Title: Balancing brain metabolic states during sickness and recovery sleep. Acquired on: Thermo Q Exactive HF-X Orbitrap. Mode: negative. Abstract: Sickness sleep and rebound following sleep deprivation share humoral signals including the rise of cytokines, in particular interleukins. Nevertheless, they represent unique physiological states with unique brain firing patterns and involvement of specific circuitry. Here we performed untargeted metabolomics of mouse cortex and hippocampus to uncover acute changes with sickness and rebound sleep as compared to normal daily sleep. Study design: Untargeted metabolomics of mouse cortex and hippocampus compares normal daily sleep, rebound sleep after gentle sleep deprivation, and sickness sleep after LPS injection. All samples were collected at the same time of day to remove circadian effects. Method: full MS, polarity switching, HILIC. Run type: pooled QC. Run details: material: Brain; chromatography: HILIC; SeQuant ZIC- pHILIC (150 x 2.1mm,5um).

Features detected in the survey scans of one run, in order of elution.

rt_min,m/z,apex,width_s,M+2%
7.31,85.0294,9.9e5,6,-
7.31,78.9590,5.2e5,9,-
7.33,101.0607,4.0e6,14,-
7.33,114.0559,3.9e6,6,-
7.33,147.0297,3.2e6,10,-
7.33,120.0697,3.0e6,6,-
7.33,102.0559,7.4e5,44,-
7.33,316.9806,3.8e5,10,-
7.33,123.9019,3.6e5,64,-
7.33,185.0123,3.1e5,9,-
7.33,239.0035,2.9e5,9,-
7.35,129.0920,2.5e6,33,-
7.35,98.9667,5.7e5,19,-
7.35,327.0567,3.0e5,10,-
7.36,94.9900,5.0e5,8,-
7.38,139.9844,1.9e6,8,-
7.40,84.0090,1.3e6,27,-
7.40,123.0450,3.8e5,11,-
7.44,147.0297,3.8e6,7,-
7.44,211.0012,3.2e6,9,-
7.44,172.9577,9.5e5,6,-
7.46,101.0607,4.1e6,9,-
7.46,138.0195,3.7e6,9,-
7.46,165.0404,2.6e6,11,-
7.46,174.9565,2.0e6,10,-
7.46,165.0192,1.9e6,10,-
7.46,84.0090,1.4e6,21,-
7.46,95.9801,9.6e5,16,-
7.46,94.9901,7.5e5,8,-
7.46,107.0362,5.0e5,5,-
7.46,132.0565,2.9e5,6,-
7.48,121.0294,4.6e6,10,-
7.48,93.0345,4.0e6,46,-
7.48,87.0451,3.4e6,7,-
7.48,143.1076,3.2e6,8,-
7.48,145.0141,8.3e5,29,-
7.48,116.9284,4.8e5,65,-
7.48,336.8982,3.3e5,76,-
7.50,112.0515,1.0e6,17,-
7.50,102.0559,7.3e5,26,-
7.51,167.0209,2.2e6,5,-
7.51,115.0399,8.3e5,47,-
7.51,78.9590,5.9e5,15,-
7.53,115.0763,4.4e6,6,-
7.53,194.9057,3.5e5,28,-
7.53,123.0215,3.1e5,7,-
7.55,209.0301,1.4e6,32,-
7.55,197.0219,1.4e6,9,-
7.55,101.0243,1.2e6,18,-
7.57,167.0209,3.8e6,7,-
7.57,138.0195,3.5e6,12,-
7.57,156.9460,6.0e5,11,-
7.59,282.0842,2.9e6,10,-
7.59,96.9696,2.9e6,11,-
7.59,185.0124,1.2e6,10,-
7.63,115.0763,4.5e6,7,-
7.63,101.0607,4.2e6,12,-
7.63,87.0451,3.3e6,10,-
7.63,111.0086,1.7e6,37,-
7.63,361.0070,4.8e5,14,-
7.65,180.0665,3.1e6,3,-
7.65,101.0243,1.5e6,6,-
7.65,115.0399,9.1e5,8,-
7.70,222.0982,2.8e6,11,-
7.70,96.9695,2.4e6,4,-
7.70,174.9565,2.4e6,12,-
7.70,85.0294,1.1e6,24,-
7.70,160.0978,4.6e5,11,-
7.72,121.0294,4.3e6,9,-
7.72,73.0294,2.2e6,12,-
7.72,142.9984,1.1e6,9,-
7.72,351.1988,8.5e5,7,-
7.72,76.9700,8.4e5,10,-
7.72,341.1715,7.6e5,7,-
7.72,343.1783,6.7e5,7,-
7.72,96.9773,6.1e5,81,-
7.74,138.0195,3.7e6,9,-
7.74,219.1753,3.5e6,12,-
7.74,143.1076,3.4e6,10,-
7.74,159.0774,1.6e6,9,-
7.74,166.9935,1.3e6,10,-
7.74,173.0090,1.2e6,33,-
7.74,401.1814,8.9e5,10,14
7.74,93.0012,8.7e5,85,-
7.74,391.1543,7.6e5,10,35
7.74,393.1610,7.5e5,10,30
7.74,189.0904,6.9e5,9,-
7.74,437.0700,4.4e5,9,-
7.74,92.0216,3.9e5,287,-
7.76,93.0345,4.1e6,7,-
7.76,87.0087,3.6e6,32,-
7.76,199.1702,1.0e6,660,-
7.76,254.0152,5.5e5,36,-
7.78,145.0141,9.3e5,8,-
7.82,89.0243,1.6e6,65,-
7.82,106.0409,7.8e5,5,-
7.83,174.9565,2.9e6,24,-
7.83,96.9695,2.5e6,21,-
7.83,73.0294,2.1e6,7,-
7.83,156.9460,8.0e5,17,-
7.85,95.9801,9.6e5,7,-
7.87,121.0294,4.2e6,8,-
7.87,87.0451,3.3e6,11,-
7.87,195.0509,2.5e6,11,-
7.87,166.9935,1.1e6,9,-
7.89,138.0195,3.6e6,5,-
7.91,157.0366,9.9e5,10,-
7.93,94.9901,4.9e5,11,-
7.95,84.0090,1.3e6,11,-
7.97,111.0086,2.2e6,21,-
7.97,145.0141,9.5e5,28,-
7.99,181.0716,4.5e6,10,-
7.99,85.0294,1.2e6,16,-
7.99,95.9800,9.1e5,7,-
7.99,102.0559,8.2e5,16,-
7.99,363.0227,3.2e5,9,-
8.00,101.0607,4.1e6,15,-
8.00,143.1076,3.2e6,11,-
8.00,84.0090,1.3e6,6,-
8.00,383.0466,1.3e6,33,-
8.00,173.0930,1.2e6,9,-
8.00,134.0470,4.5e5,7,-
8.02,121.0294,4.1e6,7,-
8.02,348.0869,3.5e5,12,-
8.04,138.0195,3.5e6,8,-
8.04,85.0294,1.2e6,10,-
8.06,174.0168,1.6e6,10,-
8.06,156.9459,8.7e5,14,-
8.08,500.1257,8.9e5,10,-
8.08,76.9700,7.4e5,6,-
8.10,111.0086,2.2e6,8,-
8.10,95.9801,9.3e5,11,-
8.10,617.2050,5.8e5,8,-
8.10,170.0458,4.9e5,10,-
8.10,518.1362,3.9e5,10,-
8.10,519.1864,3.7e5,12,-
8.10,330.0805,3.0e5,10,-
8.10,381.0308,2.9e5,25,-
8.12,121.0294,4.1e6,6,-
8.12,87.0450,3.4e6,8,-
8.12,96.9695,2.3e6,31,-
8.12,181.0717,1.5e6,9,-
8.12,290.0880,1.3e6,9,-
8.12,112.9878,7.1e5,28,-
8.12,320.0919,4.6e5,10,-
8.14,93.0345,4.1e6,28,-
8.14,219.1753,3.4e6,33,-
8.14,165.0404,3.3e6,24,-
8.14,129.0920,2.6e6,23,-
8.14,401.0570,1.1e6,26,-
8.14,190.0356,7.6e5,38,-
8.14,333.0496,4.4e5,12,-
8.15,173.0091,1.0e6,14,-
8.15,156.9459,9.1e5,6,-
8.15,106.0409,4.8e5,5,-
8.17,347.1029,3.2e5,17,-
8.19,111.0086,2.4e6,9,-
8.19,115.0035,8.2e5,6,-
8.19,76.9700,7.1e5,7,-
8.21,78.9590,6.3e5,43,-
8.23,87.0451,3.3e6,11,-
8.23,209.0301,2.2e6,53,-
8.23,73.0294,2.1e6,24,-
8.23,71.0138,6.0e5,36,-
8.25,112.0515,1.3e6,65,-
8.25,85.0294,1.1e6,22,-
8.25,99.0087,9.7e5,29,-
8.25,112.9879,7.4e5,13,-
8.25,102.0195,3.4e5,43,-
8.27,121.0294,4.5e6,9,-
8.27,115.0035,3.4e6,4,-
8.27,175.0431,9.7e5,3,-
8.27,356.9757,4.8e5,12,-
8.27,83.0138,4.1e5,63,-
8.29,372.0309,4.7e5,9,-
8.29,288.1200,4.0e5,9,-
8.30,174.9568,3.6e6,19,-
8.30,175.0199,2.6e6,6,-
8.30,373.0386,2.5e6,9,47
8.30,124.0072,1.7e6,3,-
8.30,156.9459,1.2e6,13,-
8.30,175.0181,9.3e5,6,-
8.30,365.0359,8.4e5,13,-
8.30,76.9700,7.5e5,15,-
8.30,175.0330,5.8e5,11,-
8.30,172.9007,5.7e5,77,-
8.30,350.9886,2.9e5,9,-
8.32,174.8987,5.2e5,98,-
8.32,278.9983,4.8e5,16,-
8.32,389.0127,3.4e5,9,-
8.34,118.0509,4.6e6,3,-
8.34,175.0431,2.9e6,10,-
8.34,348.9328,1.1e6,8,-
8.34,350.9307,1.0e6,9,-
8.34,175.0315,1.0e6,11,-
8.34,423.0950,9.7e5,8,-
8.34,393.0481,9.4e5,12,-
8.34,386.1126,6.1e5,10,-
8.34,201.0211,5.9e5,12,-
8.34,234.9233,5.7e5,42,-
8.34,175.0348,5.3e5,9,-
8.34,234.9914,5.2e5,10,-
8.34,572.0801,5.2e5,7,-
8.34,437.0196,4.8e5,10,-
8.34,263.0705,4.3e5,9,-
8.34,393.0129,3.1e5,8,-
8.36,121.0294,4.5e6,6,-
8.36,93.0345,4.2e6,15,-
8.36,143.1076,3.6e6,10,-
8.36,358.0462,3.0e6,12,59
8.36,171.1391,1.8e6,4,-
8.36,253.0020,1.5e6,9,-
8.36,421.0794,1.5e6,10,-
8.36,350.0489,1.4e6,11,-
8.36,135.0298,1.3e6,12,-
8.36,113.0243,9.8e5,28,-
8.36,321.0133,5.1e5,6,-
8.36,420.0829,5.0e5,10,-
8.36,257.0067,4.7e5,11,-
8.36,86.0008,2.9e5,9,-
8.38,126.0030,1.6e6,3,-
8.38,335.0951,1.6e6,8,-
8.38,322.0212,9.9e5,6,-
8.40,271.0039,2.1e6,6,-
8.40,71.0138,7.3e5,19,-
8.40,135.0450,3.6e5,112,-
8.40,286.9777,3.3e5,3,-
8.42,157.1232,4.6e6,20,-
8.42,73.0294,2.2e6,40,-
8.42,84.0090,1.8e6,24,-
8.42,171.1389,1.6e6,75,-
8.42,123.0613,1.5e6,10,-
8.42,299.0534,8.8e5,10,-
8.42,175.0127,5.7e5,12,-
8.42,175.7009,4.5e5,10,-
8.42,174.3522,4.4e5,11,-
8.42,127.0036,3.5e5,13,-
8.44,124.0184,1.4e6,3,-
8.44,175.0149,3.9e5,13,-
8.44,175.0366,3.8e5,11,-
8.44,94.0378,3.6e5,31,-
8.44,239.1148,3.4e5,7,-
8.44,403.5552,3.2e5,10,-
8.45,101.0607,4.2e6,18,-
8.45,138.0195,3.8e6,20,-
8.45,126.0113,3.0e6,4,-
8.45,169.0869,3.6e5,302,-
8.47,127.0059,3.8e5,4,-
8.47,254.6977,3.1e5,7,-
8.49,124.0178,4.2e6,13,-
8.49,124.0041,3.7e6,7,-
8.49,78.9590,1.1e6,4,-
8.49,124.0307,5.8e5,16,-
8.51,124.0117,2.0e6,6,-
8.51,874.0966,8.7e5,10,28
8.51,81.9530,7.8e5,6,-
8.51,363.0740,5.9e5,10,-
8.53,111.9470,2.3e6,11,-
8.53,624.0662,1.5e6,12,-
8.53,749.0812,8.9e5,13,-
8.53,626.0618,4.0e5,11,-
8.55,499.0513,4.5e6,10,16
8.55,78.9590,2.1e6,3,-
8.55,124.4103,8.2e5,7,-
8.55,123.6060,7.8e5,9,-
8.55,76.9700,7.7e5,32,-
8.55,250.0212,5.9e5,9,-
8.55,374.0362,3.8e5,10,-
8.55,128.0071,3.5e5,10,-
8.57,81.9531,7.9e5,7,-
8.57,756.1547,2.9e5,9,-
8.58,125.0042,3.0e6,9,37
8.58,124.0028,1.9e6,4,-
8.58,123.9991,1.9e6,10,-
8.58,506.1246,1.4e6,9,-
8.58,88.0402,1.2e6,6,-
8.58,124.0125,1.1e6,8,-
8.58,124.0142,1.0e6,9,-
8.58,631.1395,8.9e5,8,-
8.58,106.9807,8.4e5,10,-
8.58,230.0195,4.7e5,9,-
8.58,213.0168,3.6e5,7,-
8.60,226.0484,4.0e6,9,-
8.60,123.9968,3.6e6,6,-
8.60,130.0619,2.0e6,3,-
8.60,124.0151,1.4e6,9,-
8.60,181.0270,1.3e6,10,-
8.60,242.0797,1.0e6,9,-
8.60,124.0001,9.0e5,12,-
8.60,428.1087,4.5e5,6,-
8.60,80.9651,4.4e5,14,-
8.60,106.0409,4.2e5,9,-
8.60,167.0113,3.9e5,9,-
8.62,152.9956,1.3e6,9,-
8.62,125.0006,1.2e6,6,-
8.62,134.0471,5.2e5,39,-
8.64,505.1061,3.6e5,4,-
8.64,254.0338,3.2e5,12,-
8.66,101.0606,4.2e6,20,-
8.66,93.0344,4.1e6,22,-
8.66,138.0195,3.9e6,7,-
8.66,179.0559,9.2e5,32,-
8.66,630.1213,4.3e5,4,-
8.68,87.0451,3.1e6,6,-
8.68,195.0508,2.0e6,10,-
8.68,304.0706,1.4e6,13,-
8.68,367.1050,3.3e5,7,-
8.70,471.0702,4.5e6,6,4
8.70,387.1649,3.3e6,6,-
8.70,255.0767,5.2e5,6,-
8.70,386.1460,5.1e5,6,-
8.70,105.9358,3.7e5,7,-
8.70,142.9984,3.4e5,9,-
8.71,87.0087,3.3e6,12,-
8.71,130.0732,9.1e5,7,-
8.71,125.0176,7.7e5,9,-
8.73,310.1254,1.5e6,8,-
8.73,202.0719,1.1e6,9,-
8.73,96.0202,8.7e5,8,-
8.75,392.2009,2.7e6,7,-
8.75,129.0920,2.5e6,9,-
8.75,131.0590,1.9e6,9,-
8.75,608.1948,1.3e6,9,-
8.75,89.0373,9.9e5,9,-
8.75,92.0474,8.2e5,9,-
8.75,331.5551,5.9e5,9,-
8.75,341.1497,5.4e5,11,-
8.75,654.3403,5.3e5,7,-
8.75,739.2649,4.7e5,7,-
8.75,97.0280,3.7e5,8,-
8.75,523.2703,3.2e5,7,-
8.75,785.4102,3.0e5,7,-
8.77,347.0529,4.5e6,9,-
8.77,86.5148,2.4e6,9,-
8.77,86.5157,1.9e6,9,-
8.77,477.1250,1.5e6,7,-
8.79,693.1194,3.0e6,9,6
8.79,96.9695,2.2e6,4,-
8.79,664.1182,7.6e5,8,-
8.79,283.1134,6.6e5,10,-
8.79,152.0439,3.6e5,8,-
8.81,138.0194,3.8e6,9,-
8.81,84.0090,1.5e6,25,-
8.81,242.0546,5.1e5,6,-
8.81,253.1304,4.7e5,10,-
8.81,249.0548,4.1e5,10,-
8.81,424.0330,3.3e5,10,-
8.81,346.0289,3.0e5,8,-
8.83,106.0409,3.7e5,8,-
8.84,96.9693,1.7e6,4,-
8.84,153.0359,8.4e5,4,-
8.84,458.0481,4.4e5,8,-
8.86,121.0293,3.9e6,8,-
8.86,89.0436,1.7e6,3,-
8.86,76.5199,1.1e6,4,-
8.86,215.1147,3.2e5,7,-
8.88,653.1401,2.4e6,7,-
8.88,108.0123,3.6e5,8,-
8.88,302.0993,3.3e5,8,-
8.90,129.0192,2.5e6,20,-
8.90,80.9746,2.1e6,9,-
8.90,418.0687,9.5e5,7,-
8.90,793.1721,3.5e5,6,-
8.92,93.0344,3.9e6,16,-
8.92,431.0907,3.2e6,4,-
8.92,306.0681,2.7e6,10,-
8.92,306.1173,1.1e6,10,-
8.92,135.5405,6.5e5,9,-
8.92,406.0013,4.8e5,4,-
8.92,125.0105,4.5e5,6,-
8.92,318.0957,3.7e5,7,-
8.92,260.0886,3.4e5,12,-
8.92,408.0113,2.9e5,9,-
8.94,153.5323,1.5e6,9,-
8.94,210.0882,1.1e6,9,-
8.94,143.0461,8.1e5,11,-
8.94,129.5405,7.9e5,9,-
8.94,286.0598,4.3e5,13,-
8.94,304.5230,3.7e5,7,-
8.94,307.6414,3.4e5,9,-
8.94,153.0667,3.3e5,10,-
8.96,76.5200,3.1e6,11,-
8.96,188.0561,2.9e6,3,-
8.96,76.5207,2.6e6,9,-
8.96,78.9589,2.4e6,6,-
8.96,288.0658,1.8e6,10,-
8.96,254.0781,1.5e6,10,-
8.96,228.0988,1.1e6,11,-
8.96,218.0668,8.3e5,7,-
8.96,388.0583,7.6e5,7,-
8.96,177.0337,5.6e5,9,-
8.96,152.0351,4.9e5,13,-
8.96,99.0450,4.4e5,10,-
8.96,76.7708,4.0e5,10,-
8.96,197.0566,3.9e5,10,-
8.96,257.0543,3.5e5,6,-
8.96,242.0781,3.0e5,10,-
8.97,157.1232,4.4e6,19,-
8.97,307.0743,3.8e6,9,-
8.97,613.1604,3.6e6,9,7
